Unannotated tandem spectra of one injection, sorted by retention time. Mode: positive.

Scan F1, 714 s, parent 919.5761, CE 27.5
Mass	I(rel) [%]
86.0967	39
91.9505	55
146.9821	76
167.8985	15
451.7253	13
629.5474	30
651.5309	100
775.5223	30
834.5978	38

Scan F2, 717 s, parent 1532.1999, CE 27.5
Mass	I(rel) [%]
123.0500	6
141.9330	6
146.9821	6
184.0738	100

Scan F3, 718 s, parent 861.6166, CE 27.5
Mass	I(rel) [%]
63.8979	14
74.0387	15
86.0968	44
91.9501	74
146.9825	100
146.9957	15
184.0741	36
271.2064	21
353.3294	20
678.5499	83

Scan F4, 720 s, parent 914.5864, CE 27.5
Mass	I(rel) [%]
86.0967	34
89.0602	4
91.9528	33
108.0095	4
146.9823	48
184.0743	17
309.2783	4
355.3231	4
490.5546	5
503.4081	4
577.3527	5
583.9357	4
641.5497	9
663.5335	100
787.5303	33
846.5908	16

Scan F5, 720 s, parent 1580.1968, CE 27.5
Mass	I(rel) [%]
127.2785	15
146.9819	50
154.9503	13
179.4989	19
184.0737	32
187.9171	14
190.4771	17
273.2007	16
563.5389	47
576.0964	21
651.5389	100
709.5225	82
733.2321	27
768.5834	44
775.5296	36
834.6033	33
835.6252	24

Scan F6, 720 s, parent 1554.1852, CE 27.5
Mass	I(rel) [%]
117.1124	26
146.1082	25
146.9819	100
161.9716	28
180.4055	28
194.0164	32
272.2906	36
290.1334	39
302.0583	40
435.1163	42
512.0355	48
636.9803	46
651.5332	64
683.4980	94
709.5201	64
768.5914	52
952.1218	45
1289.6641	50

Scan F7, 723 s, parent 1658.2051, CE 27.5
Mass	I(rel) [%]
146.9824	54
158.6097	20
181.8444	21
211.6219	24
248.3207	25
326.4981	26
342.6801	36
347.8424	31
368.0478	30
426.7574	30
516.8852	31
651.5323	100
663.5358	61
664.5444	38
834.5967	36
846.6008	46
1111.2432	34
1182.4857	36

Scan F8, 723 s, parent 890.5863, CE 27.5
Mass	I(rel) [%]
86.0969	28
91.9479	37
91.9543	50
146.9823	100
200.1462	11
287.3535	12
295.0257	12
321.6700	13
502.4425	13
639.5317	54
649.5168	13
674.2064	13
763.5240	27
822.5939	19

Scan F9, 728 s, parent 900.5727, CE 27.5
Mass	I(rel) [%]
86.0971	26
91.9481	22
91.9541	45
98.0555	13
146.9825	48
161.0393	18
295.8701	13
341.3059	21
424.8213	16
464.9326	14
522.9757	15
579.2940	16
642.4622	15
649.5150	100
718.9620	15
773.5042	30
832.5746	22

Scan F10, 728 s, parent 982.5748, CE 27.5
Mass	I(rel) [%]
86.0967	34
91.9519	100
146.9818	43
363.1106	22
663.5353	95
773.9778	21
852.6684	21
855.4224	26

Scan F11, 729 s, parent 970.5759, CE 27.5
Mass	I(rel) [%]
67.9093	14
74.9082	16
86.0967	43
91.9526	56
100.0947	14
121.8672	15
139.1421	17
146.9820	74
629.5479	22
651.5342	100
775.5307	29
834.5956	21

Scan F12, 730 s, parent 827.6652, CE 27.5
Mass	I(rel) [%]
86.0971	6
184.0740	100
185.0776	18
186.0783	10

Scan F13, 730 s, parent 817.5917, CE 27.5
Mass	I(rel) [%]
86.0965	29
91.9530	70
91.9743	13
146.9829	74
184.0738	100
250.2942	18
315.7686	17
382.7343	19
386.8858	16
557.8693	17
634.5295	28
758.5167	37

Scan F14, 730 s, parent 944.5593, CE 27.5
Mass	I(rel) [%]
91.9486	52
91.9545	42
146.9821	100
153.8714	24
308.7686	29
356.9342	26
510.3016	23
527.0840	27
557.5340	30
625.5173	52
749.5123	39
808.5855	42

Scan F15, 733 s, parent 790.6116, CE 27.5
Mass	I(rel) [%]
86.0967	5
184.0740	100

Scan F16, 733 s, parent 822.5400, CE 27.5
Mass	I(rel) [%]
86.0967	5
146.9823	8
167.9801	4
184.0740	100
639.5340	4
822.5391	13

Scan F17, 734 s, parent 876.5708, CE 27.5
Mass	I(rel) [%]
86.0967	40
91.9470	8
91.9523	28
146.9823	100
151.9986	6
184.0739	10
233.9512	6
603.5356	26
625.5167	76
749.5139	44
792.4320	7
808.5812	20
811.9995	8

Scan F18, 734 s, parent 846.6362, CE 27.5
Mass	I(rel) [%]
86.0966	45
146.9822	82
184.0739	51
355.3217	9
489.2375	6
641.5517	11
663.5345	100
787.5270	15

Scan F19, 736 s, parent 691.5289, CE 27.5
Mass	I(rel) [%]
80.0315	13
91.9525	52
113.9596	14
184.0753	14
251.9988	12
254.0069	16
257.9227	15
389.0408	14
691.5278	100

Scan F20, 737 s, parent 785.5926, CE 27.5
Mass	I(rel) [%]
86.0967	7
91.9519	10
146.9826	8
184.0740	100
185.0772	10

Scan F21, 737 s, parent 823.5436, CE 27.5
Mass	I(rel) [%]
86.0967	10
146.9823	24
184.0740	100
185.0775	12
618.5583	5
640.5372	12
823.5408	7

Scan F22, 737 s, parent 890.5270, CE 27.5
Mass	I(rel) [%]
82.9627	4
86.0968	22
86.9789	5
91.9510	23
146.9823	71
167.9804	14
184.0735	31
418.1514	5
617.5475	17
639.5345	68
763.5298	27
822.5355	100

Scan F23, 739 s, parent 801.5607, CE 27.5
Mass	I(rel) [%]
184.0740	100
185.0775	12

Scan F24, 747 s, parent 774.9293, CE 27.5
Mass	I(rel) [%]
91.9541	5
120.9667	17
164.0089	23
184.0740	100
185.0777	11
186.0791	5
307.3014	7
352.0630	12
463.2237	7
633.5252	13
731.5054	11

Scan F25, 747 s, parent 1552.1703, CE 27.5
Mass	I(rel) [%]
175.0863	4
184.0739	100
201.2701	5
356.1563	5
367.5827	6
646.3960	9
851.8471	6

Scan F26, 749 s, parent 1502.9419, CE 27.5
Mass	I(rel) [%]
126.0554	26
138.0558	23
144.0661	15
186.0769	44
187.0799	20
204.0876	100
205.0911	27
206.0924	7
264.2700	52
265.2729	26
266.2734	7
290.0883	10
313.9191	7
314.1911	8
632.6265	11
673.2472	8
1061.5940	8
1322.5701	7

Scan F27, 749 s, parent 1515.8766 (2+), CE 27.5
Mass	I(rel) [%]
339.9260	4
352.0631	11
378.8789	6
765.9512	6
904.7177	6
1197.7997	100
1198.8130	39
1504.8887	10
1508.8489	7
1526.8759	16
1702.3453	8
1724.5891	8
2759.0339	7

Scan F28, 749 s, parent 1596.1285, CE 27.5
Mass	I(rel) [%]
146.9815	53
184.0734	45
220.4817	18
225.5191	16
254.1519	16
319.4538	20
324.4818	19
357.1477	19
385.1740	19
385.6130	20
537.3024	23
639.5380	79
763.5306	33
822.6036	37
1046.4907	25
1197.8054	41
1198.8099	100
1370.8052	29

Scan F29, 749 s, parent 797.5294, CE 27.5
Mass	I(rel) [%]
184.0740	100
185.0775	12

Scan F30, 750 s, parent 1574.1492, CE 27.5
Mass	I(rel) [%]
110.5400	17
113.4770	17
146.9816	66
151.6972	23
153.9965	20
184.0733	37
341.0149	27
374.2566	29
639.5359	100
738.0760	33
763.5233	57
822.5883	81

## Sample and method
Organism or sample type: Mus musculus
MS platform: Thermo Q Exactive Orbitrap
Sample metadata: medium: control diet; treatment: dimethyl fumarate; material: blood plasma; sample source: Plasma; chromatography: Reversed phase; Thermo Acclaim C30 (150 x 2.1mm,3um); diet: ctrl
Project: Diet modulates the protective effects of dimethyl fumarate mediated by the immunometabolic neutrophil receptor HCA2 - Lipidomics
